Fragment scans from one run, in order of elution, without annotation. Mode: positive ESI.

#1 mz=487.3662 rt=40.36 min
123.0431, 5;
176.9931, 6;
219.1013, 4;
275.1597, 3;
277.1795, 5;
320.3273, 4;
401.3335, 3;
403.2772, 4;
447.2832, 6;
469.3256, 4;
471.3369, 3;
485.2462, 4;
485.3815, 7;
487.3599, 100

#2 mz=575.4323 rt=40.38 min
177.0925, 8;
205.0859, 8;
233.0808, 8;
251.0924, 8;
297.2400, 9;
305.1687, 8;
351.1783, 34;
352.1754, 10;
463.3012, 100;
464.3070, 37;
516.3416, 8;
573.3840, 8;
573.4240, 12;
573.4687, 10

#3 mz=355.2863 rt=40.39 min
123.0390, 26;
124.9743, 26;
125.0565, 27;
150.0345, 27;
162.0694, 27;
165.0165, 24;
184.0731, 100;
189.1665, 31;
256.2583, 31;
264.2697, 43;
265.2746, 40;
290.2467, 25;
307.1597, 25;
355.2822, 69

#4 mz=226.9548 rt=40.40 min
133.0772, 58;
138.8220, 100;
149.1395, 69;
158.9657, 54;
162.9921, 62;
164.9942, 68;
172.9958, 58;
174.9839, 65;
175.9822, 52;
183.1009, 52;
198.1310, 65;
205.0532, 63;
211.1280, 82;
224.1392, 77

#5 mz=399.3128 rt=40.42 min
145.0980, 4;
162.1239, 4;
181.0838, 5;
230.1213, 4;
238.2515, 5;
244.0845, 4;
263.1832, 4;
271.2007, 6;
282.2914, 4;
301.1129, 4;
301.2029, 4;
345.2413, 9;
361.2873, 4;
399.3081, 100

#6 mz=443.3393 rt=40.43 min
125.0637, 3;
164.9839, 3;
214.8608, 3;
233.1164, 4;
279.2063, 3;
303.2078, 3;
331.1666, 4;
372.9757, 3;
374.3015, 4;
399.2485, 5;
399.2920, 4;
441.1978, 3;
441.3105, 4;
443.3341, 100

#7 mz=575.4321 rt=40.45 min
187.0779, 4;
205.0931, 6;
251.0930, 5;
251.1128, 4;
351.1801, 11;
352.1810, 4;
463.3059, 49;
464.3070, 16;
465.3125, 5;
571.4484, 5;
572.5154, 3;
573.3871, 4;
573.4262, 4;
575.4255, 100

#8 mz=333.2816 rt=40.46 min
128.9543, 47;
133.0829, 46;
146.0991, 46;
150.0819, 44;
193.0796, 49;
199.0011, 41;
205.0036, 50;
236.2372, 47;
240.2763, 54;
279.1609, 46;
284.2369, 42;
329.2132, 41;
331.2119, 100;
331.2692, 62

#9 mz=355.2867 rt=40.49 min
123.1168, 46;
125.0022, 51;
129.0702, 26;
147.1147, 31;
151.1528, 24;
178.9901, 51;
184.0736, 100;
186.1331, 26;
188.9902, 47;
206.1177, 23;
247.1106, 31;
264.2673, 35;
265.2710, 33;
353.2151, 29

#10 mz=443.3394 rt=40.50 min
158.9665, 3;
217.0833, 3;
219.1346, 4;
226.1124, 3;
247.1354, 3;
294.1910, 3;
307.2309, 3;
315.2358, 3;
331.1960, 3;
377.2703, 3;
385.1903, 4;
387.2869, 4;
441.3196, 4;
443.3355, 100

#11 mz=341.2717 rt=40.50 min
124.9966, 59;
133.0343, 42;
144.1059, 58;
181.0760, 49;
184.0744, 62;
185.0875, 56;
219.1023, 100;
264.2777, 99;
273.1584, 77;
273.1826, 67;
287.1467, 54;
290.1770, 42;
296.2956, 43;
305.2128, 70

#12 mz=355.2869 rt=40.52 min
125.0056, 41;
133.1016, 43;
135.1176, 44;
143.0856, 40;
165.0526, 45;
172.0741, 45;
178.9939, 47;
184.0772, 100;
188.9882, 40;
224.1456, 44;
263.1532, 68;
264.2658, 70;
282.1406, 55;
343.1998, 45

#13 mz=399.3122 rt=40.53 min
121.1016, 6;
124.9923, 4;
162.1026, 5;
165.1318, 5;
199.9689, 4;
222.0162, 4;
223.0870, 4;
265.1795, 4;
273.2603, 4;
313.1870, 7;
343.2589, 4;
345.2511, 5;
379.3179, 7;
399.3087, 100

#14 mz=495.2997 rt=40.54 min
139.0773, 21;
158.9645, 29;
161.0625, 37;
167.0711, 38;
179.0701, 14;
185.0809, 100;
207.0678, 23;
225.0756, 62;
383.1700, 27;
433.2529, 28;
434.2577, 15;
435.2793, 30;
493.2804, 30;
495.2932, 60

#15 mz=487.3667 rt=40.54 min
139.0825, 4;
167.0820, 4;
191.0668, 4;
263.1274, 5;
320.3322, 4;
377.2450, 4;
401.2973, 3;
401.3400, 7;
402.3429, 4;
419.3091, 5;
432.3534, 5;
443.4051, 4;
485.3607, 7;
487.3606, 100

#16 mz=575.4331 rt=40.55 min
191.0667, 3;
193.0807, 3;
209.0807, 5;
251.0938, 5;
333.1661, 6;
351.1841, 12;
463.3039, 39;
464.3047, 15;
571.4703, 4;
571.5048, 4;
572.4587, 4;
573.3977, 5;
573.4781, 4;
575.4247, 100

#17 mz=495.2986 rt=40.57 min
139.0777, 21;
158.9649, 29;
161.0581, 38;
167.0720, 53;
185.0810, 100;
186.0875, 33;
207.0644, 22;
225.0769, 46;
241.1454, 24;
323.1429, 22;
383.1713, 22;
433.2576, 40;
435.2705, 20;
495.2927, 70

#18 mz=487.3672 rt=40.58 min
161.0597, 82;
225.0770, 64;
235.1326, 54;
279.1923, 65;
320.3306, 56;
375.2102, 73;
401.3401, 76;
427.3586, 63;
431.3148, 85;
454.3789, 56;
471.3452, 61;
472.3579, 74;
483.3512, 53;
485.3688, 100

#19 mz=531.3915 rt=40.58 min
119.0875, 6;
193.0828, 5;
195.1395, 4;
220.0965, 5;
223.0919, 4;
235.1490, 6;
291.1488, 5;
403.2384, 4;
473.3195, 5;
475.3292, 5;
527.3541, 4;
529.3758, 14;
529.4552, 11;
531.3868, 100

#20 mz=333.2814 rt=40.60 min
119.0822, 17;
149.0133, 21;
181.8626, 19;
198.1366, 21;
207.1428, 24;
209.8746, 24;
237.1045, 21;
240.8975, 21;
246.1039, 28;
261.1406, 23;
273.1681, 21;
277.1359, 21;
330.2036, 26;
331.2108, 100

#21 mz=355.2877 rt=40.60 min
119.0879, 60;
134.1046, 63;
166.0680, 100;
178.9827, 89;
184.0774, 78;
188.9848, 82;
220.2063, 72;
234.2227, 63;
263.2624, 61;
264.2728, 77;
280.1763, 63;
288.1603, 61;
320.1890, 71;
351.2164, 60

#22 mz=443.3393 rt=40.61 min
137.0983, 4;
151.1569, 3;
193.0932, 3;
250.1789, 2;
264.1794, 3;
293.1366, 2;
341.1883, 2;
373.2082, 2;
375.2166, 4;
389.2906, 4;
425.3368, 2;
429.2708, 4;
440.3321, 3;
443.3329, 100

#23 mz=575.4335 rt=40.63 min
181.0564, 7;
209.0775, 10;
351.1769, 22;
373.2164, 11;
463.3027, 100;
464.3056, 24;
465.3138, 11;
514.3231, 11;
515.4769, 7;
516.3301, 8;
571.4860, 11;
571.5009, 11;
573.3999, 10;
573.4885, 15

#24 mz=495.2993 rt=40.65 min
139.0752, 36;
158.9643, 50;
161.0599, 36;
167.0719, 57;
185.0820, 100;
207.0667, 54;
225.0772, 99;
226.9532, 32;
241.1428, 46;
377.1887, 35;
433.2612, 51;
435.2680, 61;
493.2795, 49;
495.2929, 69

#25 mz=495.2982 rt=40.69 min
139.0746, 36;
158.9654, 43;
161.0602, 26;
165.0544, 24;
167.0716, 83;
179.0701, 23;
183.0648, 29;
185.0820, 82;
207.0662, 33;
225.0770, 56;
323.1493, 24;
435.2704, 37;
493.2803, 25;
495.2933, 100

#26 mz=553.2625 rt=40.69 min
153.0859, 4;
181.0806, 4;
285.1096, 4;
388.2482, 6;
401.3382, 5;
419.1816, 6;
420.1803, 5;
549.3422, 7;
550.3487, 9;
550.6299, 14;
551.3081, 5;
551.3567, 10;
551.6359, 15;
553.2551, 100

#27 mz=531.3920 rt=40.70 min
119.0846, 75;
183.1037, 61;
365.1935, 43;
388.2424, 35;
469.3536, 43;
473.2973, 60;
477.3175, 40;
527.4501, 38;
529.3580, 60;
529.3664, 52;
529.4005, 70;
529.4099, 67;
529.4535, 100;
529.5090, 40

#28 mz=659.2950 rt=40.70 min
221.1603, 4;
253.1154, 4;
341.3157, 4;
349.1740, 6;
391.1626, 6;
477.2373, 3;
513.3635, 3;
636.3884, 3;
655.5475, 5;
655.6021, 8;
656.4841, 5;
656.5822, 4;
657.5340, 4;
659.2861, 100

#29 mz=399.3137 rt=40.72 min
64.0600, 3;
149.0229, 3;
193.1223, 3;
237.1086, 4;
238.0021, 3;
265.1822, 3;
273.1680, 4;
314.2041, 3;
331.2036, 5;
335.2086, 4;
380.3178, 4;
385.2195, 5;
397.3730, 3;
399.3080, 100

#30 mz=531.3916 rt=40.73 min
119.0850, 7;
123.0390, 5;
133.0660, 7;
236.1620, 5;
267.1292, 5;
277.1079, 5;
391.2726, 5;
471.3293, 7;
475.3089, 5;
514.3596, 7;
527.4457, 5;
529.3525, 10;
529.4547, 15;
531.3860, 100

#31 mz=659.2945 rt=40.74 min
213.0766, 4;
292.1638, 4;
323.1820, 7;
365.1993, 4;
391.1693, 6;
495.2564, 5;
587.4843, 4;
593.3986, 5;
601.5084, 5;
655.6097, 9;
656.5043, 5;
656.6099, 4;
657.5151, 10;
659.2870, 100

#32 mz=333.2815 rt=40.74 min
149.0234, 44;
151.9505, 47;
197.1169, 43;
212.0978, 44;
215.1494, 48;
220.1024, 52;
224.1309, 56;
275.1443, 48;
277.1334, 58;
289.2085, 56;
329.2477, 45;
331.2129, 100;
331.2605, 45;
333.2780, 76

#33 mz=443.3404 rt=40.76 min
139.1178, 2;
185.1168, 2;
205.1934, 2;
236.1475, 2;
247.1757, 2;
262.1190, 2;
277.1499, 2;
323.2107, 2;
340.3954, 2;
346.9975, 2;
390.3108, 2;
416.8755, 2;
424.9445, 2;
443.3347, 100

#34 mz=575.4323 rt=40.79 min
144.0794, 8;
209.0865, 9;
237.1100, 10;
293.1753, 11;
351.1833, 13;
463.3047, 59;
464.3031, 16;
485.4085, 11;
515.3432, 8;
516.3240, 8;
571.5029, 10;
573.4188, 13;
573.4789, 11;
575.4241, 100

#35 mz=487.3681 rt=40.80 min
165.0569, 55;
233.1080, 48;
275.1690, 55;
320.3326, 62;
401.3392, 100;
402.3308, 60;
427.3517, 59;
429.3310, 54;
430.2913, 53;
431.3528, 75;
446.3920, 47;
471.3487, 66;
485.2795, 47;
485.3612, 91

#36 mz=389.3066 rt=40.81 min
123.0924, 37;
141.0803, 32;
189.0852, 37;
199.1603, 35;
205.1537, 33;
221.1139, 46;
277.1568, 37;
280.1074, 39;
284.2467, 36;
317.1920, 60;
333.2767, 100;
345.1704, 37;
387.1239, 33;
389.3026, 92

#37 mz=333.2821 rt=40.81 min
119.0817, 61;
165.0877, 39;
169.9990, 41;
221.1106, 28;
251.1396, 29;
261.0030, 30;
275.1295, 37;
288.7959, 37;
289.1643, 33;
317.2115, 29;
319.1978, 29;
320.1434, 28;
329.1970, 30;
331.2084, 100

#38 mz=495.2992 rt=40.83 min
137.0587, 20;
139.0752, 53;
158.9640, 52;
165.0572, 24;
167.0704, 68;
168.0760, 22;
183.0670, 58;
185.0816, 100;
383.1738, 21;
433.2513, 17;
435.2740, 26;
436.2715, 20;
493.2812, 41;
495.2944, 78

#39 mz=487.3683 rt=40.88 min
193.0845, 64;
219.0946, 55;
223.0959, 58;
235.1330, 73;
237.1148, 59;
275.1670, 59;
335.1873, 54;
377.2381, 56;
401.3076, 55;
401.3446, 100;
430.2892, 52;
454.6886, 55;
471.3491, 56;
485.3586, 90

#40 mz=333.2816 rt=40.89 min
112.9145, 57;
119.1512, 48;
151.0400, 43;
163.0738, 43;
163.1703, 46;
179.0611, 58;
193.1201, 45;
225.2038, 56;
236.1994, 49;
275.1211, 49;
277.1424, 44;
317.2116, 47;
330.1755, 44;
331.2102, 100

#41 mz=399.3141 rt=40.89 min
125.0947, 3;
134.0980, 2;
232.1314, 5;
240.2350, 3;
241.1914, 2;
250.1463, 3;
283.1637, 2;
283.2581, 2;
331.2176, 2;
332.1476, 2;
344.2653, 4;
379.3166, 5;
380.3189, 3;
399.3093, 100

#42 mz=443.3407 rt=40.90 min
127.0728, 2;
139.1130, 2;
189.0822, 2;
194.0864, 2;
195.0974, 2;
234.0894, 2;
241.1152, 2;
251.1271, 2;
335.1469, 4;
375.1902, 2;
383.2769, 2;
387.2469, 2;
387.3387, 2;
443.3347, 100

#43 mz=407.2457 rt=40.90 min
184.0729, 4;
295.1170, 3;
305.2421, 4;
331.2629, 5;
344.2590, 4;
345.2811, 3;
347.2845, 4;
403.2864, 7;
403.3164, 10;
404.2816, 13;
404.3169, 5;
405.2496, 9;
405.2942, 24;
407.2426, 100

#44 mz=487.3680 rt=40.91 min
183.0647, 4;
193.0880, 4;
249.1772, 4;
275.1685, 6;
277.1781, 6;
291.1570, 6;
314.2050, 4;
401.3497, 5;
419.3071, 4;
429.3326, 6;
429.4033, 4;
434.2575, 4;
485.3891, 13;
487.3612, 100

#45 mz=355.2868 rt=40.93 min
121.1040, 50;
122.0533, 38;
153.8685, 38;
179.0160, 53;
180.9260, 39;
181.0892, 36;
184.0744, 68;
209.0855, 35;
215.0591, 38;
221.1523, 40;
240.1428, 36;
264.2709, 100;
281.1548, 36;
351.2142, 56

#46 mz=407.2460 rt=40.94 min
141.0538, 49;
158.1001, 51;
232.1328, 100;
233.1341, 45;
250.1473, 45;
295.1095, 69;
343.2090, 44;
344.2589, 63;
403.2825, 48;
403.3114, 83;
404.2968, 84;
405.2294, 57;
405.2686, 82;
405.3002, 58

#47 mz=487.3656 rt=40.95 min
165.0525, 7;
183.0601, 4;
249.1806, 5;
277.1435, 6;
333.1670, 5;
390.2482, 4;
399.3191, 4;
401.3370, 5;
429.2896, 4;
431.2744, 7;
433.2498, 4;
433.2939, 4;
434.2723, 4;
487.3638, 100

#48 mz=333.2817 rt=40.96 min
176.1061, 30;
197.1191, 29;
225.1147, 29;
229.1291, 30;
248.2045, 26;
249.1201, 28;
266.2388, 32;
274.1350, 32;
276.0383, 31;
277.1218, 28;
279.1587, 30;
329.1493, 32;
330.3444, 27;
331.2094, 100

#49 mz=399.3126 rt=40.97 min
135.0896, 3;
203.0981, 4;
232.1374, 13;
232.1821, 2;
250.1411, 3;
255.1600, 3;
292.1552, 4;
343.2009, 4;
344.2578, 4;
345.2394, 4;
367.4460, 3;
379.3127, 8;
397.4086, 3;
399.3070, 100

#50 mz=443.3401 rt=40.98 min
145.0399, 3;
156.1305, 3;
163.1393, 3;
177.0573, 3;
193.0891, 3;
277.1424, 3;
291.1416, 3;
331.1778, 3;
376.2687, 3;
377.2143, 3;
385.2802, 3;
389.2284, 3;
389.3028, 4;
443.3340, 100

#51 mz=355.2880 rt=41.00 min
121.1058, 13;
178.9888, 12;
184.0752, 42;
185.0730, 14;
189.0954, 17;
191.1462, 15;
239.1539, 13;
259.0338, 13;
262.2543, 17;
264.2668, 12;
264.2734, 12;
264.2862, 13;
309.1318, 13;
355.2833, 100

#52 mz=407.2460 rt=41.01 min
135.0028, 4;
141.0576, 3;
232.1370, 2;
291.2267, 2;
295.1193, 3;
297.1360, 3;
305.2482, 4;
308.2480, 2;
344.2596, 3;
403.3026, 7;
404.2802, 10;
405.2943, 9;
405.3283, 9;
407.2404, 100

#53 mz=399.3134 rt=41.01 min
125.0699, 3;
149.0449, 3;
189.0251, 3;
232.1372, 17;
237.1165, 4;
251.1391, 3;
333.2892, 3;
333.6705, 3;
344.2566, 7;
345.2451, 5;
361.2294, 3;
379.3062, 3;
380.3451, 3;
399.3078, 100

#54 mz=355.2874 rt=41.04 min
90.8759, 17;
121.1039, 15;
184.0704, 33;
188.9865, 38;
193.0814, 16;
193.1063, 21;
207.8938, 21;
208.1146, 17;
241.0099, 17;
264.2703, 40;
333.2066, 16;
333.3917, 16;
336.2005, 17;
355.2834, 100

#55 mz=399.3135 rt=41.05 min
86.9684, 45;
145.0428, 39;
179.0685, 40;
201.0361, 49;
210.0957, 39;
213.1735, 39;
224.2618, 39;
232.1373, 95;
261.1523, 52;
331.2150, 100;
344.2613, 63;
379.3156, 65;
396.2003, 44;
396.8435, 41

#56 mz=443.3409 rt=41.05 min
58.9112, 3;
163.1128, 4;
175.1132, 3;
195.1120, 2;
197.0845, 2;
208.1777, 2;
247.1850, 2;
316.1253, 2;
335.1522, 3;
345.2439, 3;
389.3399, 4;
402.2684, 2;
407.7024, 2;
443.3353, 100

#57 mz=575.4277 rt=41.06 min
177.0852, 8;
237.1121, 25;
248.1311, 16;
266.1387, 33;
267.1420, 9;
293.1742, 16;
351.1779, 10;
407.2450, 12;
463.3076, 30;
571.4010, 10;
571.4479, 12;
571.4995, 12;
573.4796, 17;
575.4199, 100

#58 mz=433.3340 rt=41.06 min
123.0806, 58;
158.9664, 52;
181.0836, 24;
249.1845, 29;
278.1869, 26;
293.1340, 25;
345.2772, 27;
430.3086, 46;
430.3403, 32;
431.2737, 100;
431.3125, 38;
431.3504, 46;
431.7758, 29;
433.3282, 61

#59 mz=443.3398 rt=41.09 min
179.1055, 3;
193.0761, 3;
201.0731, 3;
207.1379, 4;
263.1827, 3;
303.1560, 3;
317.2333, 3;
333.2034, 3;
334.2823, 3;
335.1361, 6;
375.2448, 3;
388.2996, 3;
402.3036, 4;
443.3360, 100

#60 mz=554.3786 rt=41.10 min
137.0594, 6;
144.0784, 8;
162.1257, 6;
183.0639, 6;
459.3440, 6;
513.4246, 6;
550.6163, 8;
551.2988, 7;
551.3156, 9;
551.3579, 15;
551.4746, 10;
551.6255, 7;
552.3555, 7;
554.3731, 100

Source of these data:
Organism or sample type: Homo sapiens
Mass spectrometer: maXis
Preparation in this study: Sputum collected in liquid nitrogen dewar; extracted with ethyl acetate and methanol; 1 hour HPLC run on maXis QTOF.
Clinical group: cystic fibrosis
Material: sputum
Method: maXis, HPLC 1 hour
Study: HPLC CF Sputa Ex v St May 2014 maxis
